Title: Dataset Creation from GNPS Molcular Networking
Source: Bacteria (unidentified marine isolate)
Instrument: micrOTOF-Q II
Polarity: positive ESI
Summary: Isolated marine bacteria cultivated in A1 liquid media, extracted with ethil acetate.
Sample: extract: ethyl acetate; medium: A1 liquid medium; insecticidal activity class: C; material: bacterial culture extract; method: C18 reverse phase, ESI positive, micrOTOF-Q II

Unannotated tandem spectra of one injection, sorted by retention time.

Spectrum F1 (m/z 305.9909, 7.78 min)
Product m/z	106.0571	108.0518	109.0669	112.0170	120.0649	125.0732	130.0632	158.0601	184.9379	260.0664	263.1055	269.1031	270.9806	287.9783	288.1237	290.9754	292.9885	304.1618
Height	1340	1117	1787	1080	1006	1545	9999	2978	969	1229	1173	987	2737	2141	987	1415	1117	1620

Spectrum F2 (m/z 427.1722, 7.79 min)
Product m/z	109.1234	110.0643	118.0598	120.0376	130.0668	131.0708	136.0590	137.0648	268.1031	269.1145	285.0693	310.1112	369.1237	381.1671	383.1279	391.1561	409.1380	425.2015
Height	516	496	1767	516	1827	665	4438	486	9999	1390	765	1470	566	705	615	675	615	765

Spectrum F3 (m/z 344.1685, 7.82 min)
Product m/z	150.0755	258.1006	259.1057	276.1097	277.1165	344.1697
Height	525	2419	394	9999	1719	7909

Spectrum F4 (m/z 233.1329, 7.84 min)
Product m/z	94.0712	96.0916	104.0527	105.0558	107.0382	108.0743	110.0379	115.0569	117.0498	118.0596	120.0405	121.0589	122.0438	133.0685	146.0907	150.1140	162.0561	220.0679
Height	2846	3383	8153	3845	3537	3000	3000	3691	9999	2922	3230	2693	3769	4152	2846	3230	2846	3076

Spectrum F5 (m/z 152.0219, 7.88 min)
Product m/z	89.0336	94.0332	95.0136	97.0071	98.9978	121.0393	134.0064
Height	2467	2597	2661	9999	1299	2402	2727

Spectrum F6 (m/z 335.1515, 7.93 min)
Product m/z	91.0570	105.0355	118.0637	130.0639	134.0573	158.0570	159.0569	288.1576	289.1020	292.0967	301.0940	313.1199	315.1076	316.1327	317.1259	318.1651	333.1335	335.1494
Height	160	211	243	1003	260	294	301	155	153	213	343	202	222	167	229	215	1527	9999

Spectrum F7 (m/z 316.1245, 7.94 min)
Product m/z	118.0698	120.0485	123.0748	125.0697	126.0699	130.0587	143.0618	268.1030	269.1133	270.1268	283.1167	284.1422	288.1395	297.1196	298.1186	299.1271	301.1301	314.1624
Height	1892	2101	1534	9521	1833	1714	1699	1669	1579	3322	2071	1817	1490	2131	9999	2160	1803	6215

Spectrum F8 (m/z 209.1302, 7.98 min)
Product m/z	92.0514	93.0544	94.0652	98.0566	104.0643	105.0565	106.0630	114.0885	115.0547	121.0752	125.0666	127.0854	135.1027	137.0776	138.1261	146.0818	154.0755	155.1490
Height	1864	2575	1772	8334	1590	1970	2060	9999	2697	3515	2500	2605	1712	2697	3274	2273	1924	2455

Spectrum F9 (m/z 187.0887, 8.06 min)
Product m/z	90.0318	102.0501	103.0502	104.0474	105.0499	112.0215	115.0520	116.0562	117.0545	118.0621	120.0434	129.0494	130.0446	132.0483	143.0634	146.0608	157.0710	187.0921
Height	2062	3503	2353	2883	1606	1678	9999	3850	4489	1715	1935	2846	3813	1678	1423	1313	1460	6552

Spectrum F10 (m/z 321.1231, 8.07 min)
Product m/z	91.0539	103.0497	107.0466	117.0510	120.0429	130.0638	134.0602	145.0776	158.0623	275.1130	290.0989	301.1466	302.1256	303.1143	304.1024	305.1291	319.1453	321.1271
Height	734	768	1122	682	2073	6181	691	768	1140	1693	958	691	1070	1632	1329	786	2876	9999

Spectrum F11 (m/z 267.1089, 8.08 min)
Product m/z	91.0472	92.0486	97.0040	110.0708	113.0582	118.0585	119.0562	123.0759	128.0745	130.0655	131.0799	141.0424	154.0756	167.0608	168.0632	206.1834	251.1258	265.0998
Height	3495	2787	2458	4478	2239	2458	2239	6334	2676	2621	2239	3441	2458	3004	2350	3167	4260	9999

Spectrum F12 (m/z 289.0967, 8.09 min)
Product m/z	96.0451	103.0488	104.0494	105.0517	106.0754	107.0656	115.0513	120.0469	121.0672	122.0822	130.0631	136.0840	259.0936	261.0913	271.0956	272.0977	273.1088	287.1421
Height	2913	2913	2988	2797	2490	3908	2682	4944	3716	3488	2759	2797	9888	2835	5977	8465	9999	4369

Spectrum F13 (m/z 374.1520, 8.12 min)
Product m/z	100.0414	115.0545	130.0643	131.0639	158.0636	265.0992	270.1121	273.0936	278.0866	290.1077	308.1649	315.1116	316.1254	327.1255	356.1092	357.1438	359.1341	372.1794
Height	1479	2159	9862	1848	5292	1401	1713	2081	1615	1770	2392	9999	3172	2431	1848	3892	1868	9862

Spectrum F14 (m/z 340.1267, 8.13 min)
Product m/z	98.0018	106.0697	116.0463	122.0820	124.0926	129.0503	134.0597	135.0586	144.0436	281.1261	293.0674	294.1075	296.1451	308.2191	322.1749	323.1739	324.1440	338.1501
Height	1865	2242	1789	1939	1687	1914	9999	1713	1511	2242	1889	2015	1939	1763	4785	3476	1889	2191

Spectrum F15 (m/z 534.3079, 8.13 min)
Product m/z	103.0356	121.0592	274.0768	279.1344	287.1087	288.1091	302.0839	305.1190	323.1736	325.1690	328.1155	339.1757	366.1425	383.1241	418.1305	471.2650	518.3123	532.2342
Height	9999	5447	4430	3951	5506	3712	3712	4371	4252	3832	4070	4490	5566	4729	4252	4192	4430	4609

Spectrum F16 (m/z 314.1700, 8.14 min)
Product m/z	110.0530	112.0184	115.0525	121.0761	183.1002	256.0902	266.0988	267.1972	269.0939	284.1648	285.1540	294.1141	295.1307	296.1621	297.1118	299.0664	312.1189	314.1731
Height	682	410	760	455	399	594	433	521	427	1853	688	449	643	421	1520	460	1559	9999

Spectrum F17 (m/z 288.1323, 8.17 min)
Product m/z	93.0493	94.0688	108.0684	118.0641	119.0615	120.0410	125.0705	132.0409	133.0543	146.0603	153.0621	252.1111	268.1131	269.1104	270.1125	271.1110	272.1276	286.1468
Height	889	868	680	2438	1224	669	9999	1266	1433	1925	669	962	2624	1946	826	952	711	1673

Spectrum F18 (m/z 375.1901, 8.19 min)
Product m/z	130.0690	158.0601	159.0640	256.1180	276.1006	277.0836	285.0755	313.1241	314.0887	315.1225	331.1286	346.1559	347.2083	355.9990	357.1342	358.1366	359.1776	373.1847
Height	8366	3681	3460	2580	2233	2548	2233	5095	3020	2988	3524	2297	4026	2076	2862	3964	2233	9999

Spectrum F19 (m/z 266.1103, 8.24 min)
Product m/z	91.0457	94.0574	104.0500	109.0549	110.0633	115.0510	116.0574	117.0548	120.0808	124.1033	129.0674	132.0762	133.0508	135.1483	136.0636	142.0605	143.0791	236.1110
Height	3283	3360	3971	3665	3739	9999	4199	6488	3283	4810	4273	3893	3360	3665	5800	4733	7787	3893

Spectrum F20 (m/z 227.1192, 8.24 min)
Product m/z	104.0483	105.0742	106.0583	106.9930	107.0822	108.0342	109.0868	110.0500	111.0228	112.0505	115.0502	116.0680	131.0686	146.0530	149.1162	154.0591	167.0638	181.0688
Height	1648	1992	1686	1341	1877	1265	3794	1417	881	1341	9999	1073	1456	1417	1226	1302	1686	1915

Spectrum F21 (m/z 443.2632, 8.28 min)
Product m/z	108.0592	121.0623	265.0964	269.0988	274.1364	282.1487	293.1172	296.1147	297.0730	305.1605	313.1516	327.1462	332.1689	335.1159	352.1240	381.1179	425.2809	441.2026
Height	3856	2741	3555	3808	9999	2792	2640	2792	3146	3146	2690	2538	2690	3402	2690	3451	3451	4975

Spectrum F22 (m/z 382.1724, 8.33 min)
Product m/z	96.0410	107.0464	110.0663	120.0869	123.0716	129.0525	130.0642	158.0589	159.0692	264.1644	296.1995	334.0929	345.0822	355.2055	363.1103	364.1686	380.1837	382.1758
Height	444	500	405	939	500	438	3811	1804	1601	478	641	467	905	562	1163	765	1225	9999

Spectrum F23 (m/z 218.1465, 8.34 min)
Product m/z	96.0552	97.0795	103.0524	106.0386	107.0571	108.0593	115.0533	117.0696	119.0549	121.0533	123.0652	131.0810	133.0511	134.0524	135.0651	150.0762	151.0820	162.0711
Height	712	676	914	8871	1044	5229	1008	700	1340	700	2988	617	9999	1684	735	9096	1471	3095

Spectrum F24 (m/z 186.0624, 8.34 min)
Product m/z	93.0479	97.0099	98.0039	99.0225	100.0180	102.0450	103.0557	107.0468	110.0785	112.0191	113.0287	114.0304	115.0503	117.0573	126.0358	141.0520	144.0445	170.0490
Height	544	1394	465	916	584	677	491	704	491	9999	9960	1394	810	651	1394	677	3969	518

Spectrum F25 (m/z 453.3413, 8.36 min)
Product m/z	100.1088	101.1156	110.0589	111.0464	120.0766	336.2263	435.3320	436.3326	437.3356	451.1798	453.3438
Height	1560	77	96	138	272	158	2254	641	75	116	9999

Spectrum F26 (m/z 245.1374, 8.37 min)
Product m/z	91.0500	98.0549	103.0520	104.0558	105.0677	112.0239	120.0797	121.0822	125.0687	131.0490	153.0661	154.0746
Height	377	1577	4746	464	382	424	9999	995	608	351	544	1887

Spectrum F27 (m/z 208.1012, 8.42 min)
Product m/z	89.0344	94.0575	103.0528	104.0625	105.0563	106.0700	107.0570	114.0532	115.0576	117.0516	118.0674	125.0554	129.0395	130.0637	131.0659	134.0622	148.0774	152.0660
Height	5414	3415	3852	3852	6342	6440	5561	4585	4047	2195	3269	2292	2488	9999	3610	2732	4585	3366

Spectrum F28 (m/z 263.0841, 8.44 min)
Product m/z	91.0504	99.0223	104.0473	105.0310	107.0521	108.0681	109.0709	115.0518	116.9848	117.0608	119.0645	122.0613	124.0327	129.0731	130.0607	148.0588	191.0659	261.1395
Height	6057	3105	7802	6133	7498	9467	5224	9999	3939	3180	4848	3635	3255	7042	7270	3939	4316	8403

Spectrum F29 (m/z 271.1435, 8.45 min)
Product m/z	91.0506	93.0515	102.0427	103.0540	104.0519	106.0579	107.0668	108.0573	118.0620	121.0678	124.0715	130.0575	135.0633	142.0666	167.0633	255.1174	269.1093	271.1417
Height	228	532	231	1128	659	444	314	627	554	827	244	367	276	263	310	235	573	9999

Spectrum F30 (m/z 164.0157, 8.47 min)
Product m/z	89.0294	94.0464	96.0001	102.0362	104.0524	105.0705	109.0527	110.0839	111.0250	117.0490	126.1691	129.0641	130.0744	131.0616	146.0526
Height	3098	3239	2817	2464	2956	9999	2324	2253	2888	3027	563	3027	3381	2605	3169

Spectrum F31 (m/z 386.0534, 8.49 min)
Product m/z	91.0587	95.0121	110.0558	111.0570	123.0701	125.0038	130.0646	277.0033	278.0065	310.0854	317.0590	322.1127	324.1082	353.1389	367.1446	369.1074	370.1133	384.1524
Height	1153	940	9999	1015	952	1528	1103	7904	1404	940	1304	1390	1003	865	1140	1742	1254	3923

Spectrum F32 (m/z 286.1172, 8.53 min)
Product m/z	103.0526	125.0705	128.0441	130.0582	140.0467	143.0760	167.0670	267.1125	268.1201	269.1123
Height	359	1227	321	429	319	405	400	9999	1632	466

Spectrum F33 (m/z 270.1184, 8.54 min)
Product m/z	91.0526	97.0666	103.0498	108.0670	109.0955	115.0513	117.0628	121.0472	128.0574	130.0645	131.0631	144.1018	147.0869	152.0750	154.0708	167.0858	253.0975	268.1033
Height	2760	2398	9999	5839	2308	3259	3124	2036	2489	7967	3937	2852	2263	2353	2217	5385	2896	4481

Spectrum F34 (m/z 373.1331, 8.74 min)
Product m/z	96.0531	118.0637	123.0909	130.0581	132.0400	258.0840	263.1382	280.9692	285.1062	288.1141	289.1475	293.1385	295.0858	325.0795	342.1671	355.1454	357.0978	371.1480
Height	2119	2682	2584	4638	3079	2716	2285	2252	2584	2617	5068	2285	2384	2517	2319	2617	2285	9999

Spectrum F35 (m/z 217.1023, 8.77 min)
Product m/z	91.0521	100.0366	102.0459	103.0524	104.0552	117.0574	118.0646	119.0663	130.0647	131.0675	157.0757	158.0661
Height	609	950	348	4162	527	602	7724	815	9999	1189	924	458

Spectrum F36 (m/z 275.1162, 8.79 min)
Product m/z	92.0568	103.0546	106.0702	107.0449	108.0522	109.0646	111.0464	113.0506	124.0910	127.0726	154.0649	155.0630	156.0631	173.0677	180.0855	258.1181	273.1757	275.1195
Height	168	319	296	1255	293	201	214	178	148	201	1222	527	148	175	148	408	669	9999

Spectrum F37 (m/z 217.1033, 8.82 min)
Product m/z	91.0499	100.0370	103.0524	104.0538	117.0556	118.0639	119.0655	130.0643	131.0676	157.0777	158.0636
Height	743	1042	4004	434	693	7128	626	9999	1071	826	413

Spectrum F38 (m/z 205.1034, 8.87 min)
Product m/z	102.0415	103.0525	104.0499	109.1000	114.0524	115.0341	117.0676	118.0462	121.0462	128.0573	129.9685	130.0623	130.1540	131.0818	146.0818	158.0572	186.0607	190.0042
Height	858	7465	2036	738	818	659	559	898	1138	818	759	9999	539	1177	798	579	759	679

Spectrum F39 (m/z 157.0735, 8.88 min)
Product m/z	102.0445	103.0498	107.0054	129.0917
Height	7499	9999	2610	3696

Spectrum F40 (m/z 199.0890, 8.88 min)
Product m/z	95.0931	102.0438	103.0532	104.0495	107.0564	110.1041	114.9763	115.0556	115.1322	117.0575	118.0326	124.0373	126.0581	129.0670	130.0667	140.0422	156.0789	184.0630
Height	6816	3908	3908	4636	6547	2181	2817	8725	1182	2546	5092	3728	5454	3364	9999	2636	3181	2727

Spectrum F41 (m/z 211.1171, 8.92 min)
Product m/z	93.0617	97.0674	102.0429	108.0481	113.0348	114.0572	115.0539	122.0593	127.0498	128.0557	130.0684	135.0865	140.0467	154.0670	155.0676	181.0801	182.0799	183.0848
Height	1626	720	2149	1276	813	1214	9999	720	813	2088	1276	1348	2170	8744	4497	3527	3723	1780

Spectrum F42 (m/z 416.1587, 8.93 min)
Product m/z	103.0506	107.0586	130.0642	131.0642	159.0600	270.0805	284.1358	286.1629	290.1265	293.1108	302.1080	308.0987	331.3316	369.1794	375.1739	384.1712	397.1326	414.1946
Height	3220	2510	8389	2360	3335	3709	2885	5355	3220	2397	5958	2997	2173	3371	4309	2360	2322	9999

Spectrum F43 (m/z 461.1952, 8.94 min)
Product m/z	130.0729	267.0915	270.0990	271.0940	284.1307	285.1270	286.1292	291.1069	298.1157	383.1542	402.1453	416.1463	417.2756	441.2042	442.2216	443.1543	459.2307	461.1992
Height	910	785	1944	798	1185	9999	2580	910	948	1210	760	798	748	1197	1708	948	2020	4602

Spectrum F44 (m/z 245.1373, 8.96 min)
Product m/z	91.0492	98.0554	103.0519	104.0568	120.0799	121.0819	153.0678	154.0747
Height	412	2668	4069	374	9999	961	366	954

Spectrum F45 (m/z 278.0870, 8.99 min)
Product m/z	98.0446	102.0452	105.0589	107.0463	109.0769	112.0152	115.0643	116.0475	121.0741	122.0841	128.0494	130.0650	131.0922	133.0621	155.0595	261.1397	262.1059	276.1042
Height	2869	5022	3075	3895	4204	3742	4204	4152	9999	9174	2664	3895	4409	3690	2615	2563	3331	3230

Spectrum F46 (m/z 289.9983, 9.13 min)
Product m/z	103.0511	107.0484	116.0559	118.0647	120.0518	129.0548	130.0642	131.0677	136.0746	237.9973	256.9828	271.1071	271.9865	273.0007	274.0878	274.9830	288.1613	289.9952
Height	1074	2556	1104	1316	8412	2920	7563	2496	1285	1074	1709	1588	7201	2966	1694	3691	2466	9999

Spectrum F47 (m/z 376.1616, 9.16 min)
Product m/z	103.0519	107.0491	109.0755	123.0877	137.0739	257.1047	263.0939	270.1227	282.0908	283.1173	317.1020	348.1768	349.1747	359.1588	360.1196	361.1209	374.1587	376.1640
Height	258	1166	564	525	2108	408	238	687	435	290	227	746	362	363	2673	408	466	9999

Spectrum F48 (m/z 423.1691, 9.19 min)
Product m/z	130.0633	143.0668	266.1163	267.1186	275.9704	276.1207	282.1280	283.1196	284.1314	290.1322	296.1411	304.1062	312.1390	316.1270	319.1007	362.1495	421.1435	423.1753
Height	992	450	9999	2182	436	410	410	582	410	456	483	410	423	489	410	456	1455	5131

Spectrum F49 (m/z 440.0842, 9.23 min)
Product m/z	108.0692	109.0744	259.9933	276.9993	278.0091	279.0659	281.1384	282.1137	291.0767	316.1819	323.1143	349.1043	421.1499	421.2438	422.1863	423.2024	424.1435	438.1728
Height	918	818	918	9999	1371	843	881	1560	956	931	818	981	931	944	1321	868	1584	1434

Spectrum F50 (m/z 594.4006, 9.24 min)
Product m/z	98.0936	131.0655	268.0900	284.1393	285.1276	307.1340	308.0941	312.1254	336.1423	381.1501	389.1832	432.3422	463.1188	524.9824	578.2203	591.2534	592.3841	594.3987
Height	583	137	173	175	261	156	145	796	223	147	135	192	182	140	173	156	4255	9999

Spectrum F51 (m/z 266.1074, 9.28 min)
Product m/z	95.0800	96.0020	97.0017	101.0596	102.0512	103.0486	105.0521	109.0596	115.0472	117.0860	134.0575	135.0749	138.0458	140.0655	149.0641	167.0660	175.0050	246.1020
Height	4941	7583	8505	4713	8274	4596	9999	4021	3907	4482	5744	4021	5054	4941	4253	4021	3562	3678

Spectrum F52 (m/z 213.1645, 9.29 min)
Product m/z	91.0521	94.0584	95.0689	98.0583	100.1023	103.0342	105.0769	108.0608	109.0617	114.0893	115.0837	116.0641	118.0586	121.0738	130.0571	140.0508	140.1418	171.0651
Height	7133	3410	3567	5273	3488	3178	4650	7055	5502	9999	3798	5893	3100	3642	3178	6435	3567	3410

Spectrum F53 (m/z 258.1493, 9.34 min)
Product m/z	103.0520	104.0559	106.0589	128.0508	129.0520	130.0625	131.0692	158.0579	159.0626	258.1468
Height	2248	344	426	303	549	9999	2120	2007	621	2873

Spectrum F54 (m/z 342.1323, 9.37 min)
Product m/z	103.0558	110.0639	112.0162	115.0858	124.0717	130.0594	196.0760	251.0604	267.1201	281.0894	282.1326	294.1001	300.1150	323.1357	325.1174	325.2960	326.1339	340.1904
Height	7801	5606	3789	3712	3863	9777	7120	3863	4244	6136	5077	5758	4396	3863	7423	6287	4244	9999

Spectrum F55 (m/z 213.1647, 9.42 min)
Product m/z	92.0539	97.0279	98.0664	99.0892	100.0739	105.0658	109.0132	111.0663	114.0917	115.0619	117.0662	118.0636	120.0427	121.0660	128.0550	140.0664	140.1466	185.1736
Height	1327	2126	1915	1348	7660	1578	1263	1158	9999	3115	1116	2084	1789	1137	1684	1221	8359	1200

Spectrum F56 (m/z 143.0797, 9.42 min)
Product m/z	99.1297	112.0185	112.1214	113.0254
Height	1595	9999	3298	8827

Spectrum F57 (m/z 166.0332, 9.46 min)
Product m/z	93.0519	97.0077	104.0522	105.0642	106.9943	108.0426	109.0707	111.0560	122.0913	123.9925	125.0090	126.0149	127.0052	129.0630	132.9213	133.0858	148.0738	151.0018
Height	2856	9999	1863	2298	994	1739	807	1335	466	776	9657	1211	994	931	652	652	1398	1118

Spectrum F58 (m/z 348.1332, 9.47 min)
Product m/z	97.0409	103.0508	108.0467	130.0652	131.0657	330.0009	331.1171	346.1185
Height	321	860	338	9999	1409	399	467	467

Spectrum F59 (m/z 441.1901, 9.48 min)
Product m/z	109.0732	130.0667	143.0791	255.0844	266.1073	268.0957	269.1069	270.0971	277.1145	284.1336	308.1306	311.1620	320.1169	381.1243	422.1092	423.1788	424.1768	439.2180
Height	1544	5668	1638	1658	2071	2053	4011	1374	1694	7797	1732	1732	1544	1620	1450	9999	6118	5161

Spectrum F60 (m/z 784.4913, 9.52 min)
Product m/z	309.1843	353.2169	438.3028	441.2690	483.2314	485.2975	529.3120	573.3467	574.3825	576.3708	724.4362	767.2772	767.4612	767.7452	768.4675	769.4670	770.4700	784.4906
Height	323	295	135	175	124	188	114	131	120	173	142	133	3237	144	2263	432	146	9999

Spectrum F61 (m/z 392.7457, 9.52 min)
Product m/z	110.0728	121.0673	123.0387	253.0996	264.1059	281.1002	282.0938	307.0961	313.0783	314.0876	315.0979	331.1036	334.1054	342.1246	358.1494	373.1459	377.1731	391.1790
Height	2427	1279	1206	956	1103	6899	1485	1147	912	5986	1471	2558	882	985	1265	1088	1191	9999

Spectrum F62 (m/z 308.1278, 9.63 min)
Product m/z	103.0563	105.0307	107.0517	108.0615	115.0551	125.0350	130.0629	133.0227	142.0613	143.0744	144.0708	264.1163	273.1111	289.1351	290.0992	292.1210	306.1676	308.1278
Height	177	453	610	217	579	251	445	402	202	1437	448	254	197	214	257	222	507	9999

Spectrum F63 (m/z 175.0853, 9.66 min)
Product m/z	91.0542	102.0455	103.0652	104.0512	105.0449	106.0415	107.0614	119.1237	127.0376	130.0607	131.0558	132.0367	133.0448	147.0743	150.0470	157.0402	157.0859	175.0875
Height	2685	2040	3979	9999	2090	2040	2438	1493	1692	1692	1990	1791	3532	2986	2239	1692	2189	2040

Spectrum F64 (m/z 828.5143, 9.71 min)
Product m/z	113.0841	130.0583	133.0900	137.0563	326.1636	353.2028	364.2130	370.1624	392.1389	422.1661	492.2188	811.4902	811.9995	812.4945	812.7271	813.5002	814.4949	828.5135
Height	465	378	685	386	370	654	394	394	394	528	363	3081	402	4262	425	1961	677	9999

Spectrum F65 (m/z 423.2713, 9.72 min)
Product m/z	110.0670	120.0776	130.0663	133.0856	256.1196	277.0632	283.1025	290.0955	293.1184	309.1925	314.1281	371.2245	376.1373	397.2467	407.1650	408.1521	415.2388	421.2421
Height	1096	1204	947	9999	1042	1136	1312	1015	961	1191	1339	1623	1015	1123	2883	987	1136	2435

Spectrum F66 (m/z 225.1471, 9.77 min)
Product m/z	102.0425	107.0597	114.0458	115.0532	116.0634	117.0686	121.0739	122.0743	128.0544	129.0571	130.0668	141.0564	142.0577	154.0653	155.0713	156.0730	181.0776	182.0828
Height	917	751	1227	8461	937	779	1495	889	1661	1896	1703	1805	1172	9999	4956	1075	4321	4182

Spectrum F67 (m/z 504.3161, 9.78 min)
Product m/z	98.0593	103.0613	130.0639	145.0755	157.0853	172.0873	243.0915	265.0673	286.1541	314.1216	327.1247	339.1257	369.1534	374.0965	377.1402	487.1552	488.1817	502.2245
Height	1904	2829	2856	2073	1737	6611	4929	9999	1765	1932	1793	2829	2157	2016	1904	3110	1765	4062

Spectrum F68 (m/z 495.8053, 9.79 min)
Product m/z	103.0519	115.0530	122.0702	128.0590	133.0525	281.1123	286.1498	287.1377	301.1422	315.0882	315.1802	316.1058	326.1258	327.1315	391.1416	464.2141	465.1794	494.2040
Height	2113	2113	2302	1999	2151	1999	4453	2075	2189	2566	2037	2189	3132	2452	2037	2113	2452	9999

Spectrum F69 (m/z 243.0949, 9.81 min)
Product m/z	91.0503	102.0445	103.0514	104.0499	116.0493	117.0567	118.0653	119.0666	128.0524	130.0597	131.0700	143.0595	145.0770	170.0733
Height	953	779	9999	2651	2551	899	1638	729	564	1254	431	343	391	754

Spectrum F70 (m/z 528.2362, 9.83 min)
Product m/z	130.0640	131.0662	172.0901	198.0578	243.0911	286.1544	287.1618
Height	9999	1209	775	316	1603	9965	1643

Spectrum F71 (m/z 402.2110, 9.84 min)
Product m/z	107.0421	130.0596	277.1369	282.1226	284.1024	285.1052	286.1648	287.1722	294.0967	300.1544	323.0591	342.0953	357.1362	385.1328	400.1740	400.3015	402.2126
Height	337	881	443	808	438	348	9999	1251	309	337	348	365	427	685	814	370	1806

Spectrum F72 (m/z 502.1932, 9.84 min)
Product m/z	84.0450	110.0592	130.0678	133.0875	243.0891	273.1111	286.1536	291.2125	312.1256	314.1626	330.1441	343.1567	344.1194	348.1548	383.1086	484.2018	485.1510	500.1888
Height	3507	3765	7595	4610	9999	4416	5908	3636	3894	3636	3830	4284	4610	4935	3894	3571	3571	9155

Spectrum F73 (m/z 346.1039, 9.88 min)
Product m/z	103.0535	106.0526	123.0767	154.0681	257.0793	258.0858	269.0870	270.0891	285.0847	286.0876	287.0856	289.1271	300.1030	301.9999	314.0802	315.0865	326.1353	344.1665
Height	415	474	511	410	1267	1277	1229	724	1245	9447	1750	410	356	516	9999	3798	404	1155

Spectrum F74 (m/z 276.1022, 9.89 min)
Product m/z	103.0570	104.0463	105.0512	108.0577	119.0533	120.0673	126.0564	127.0526	130.0649	143.0686	153.0635	164.1125	256.0752	257.1541	258.0797	259.0811	274.1128	276.1021
Height	339	264	294	374	254	319	284	314	2208	568	274	249	269	249	628	1346	4062	9999
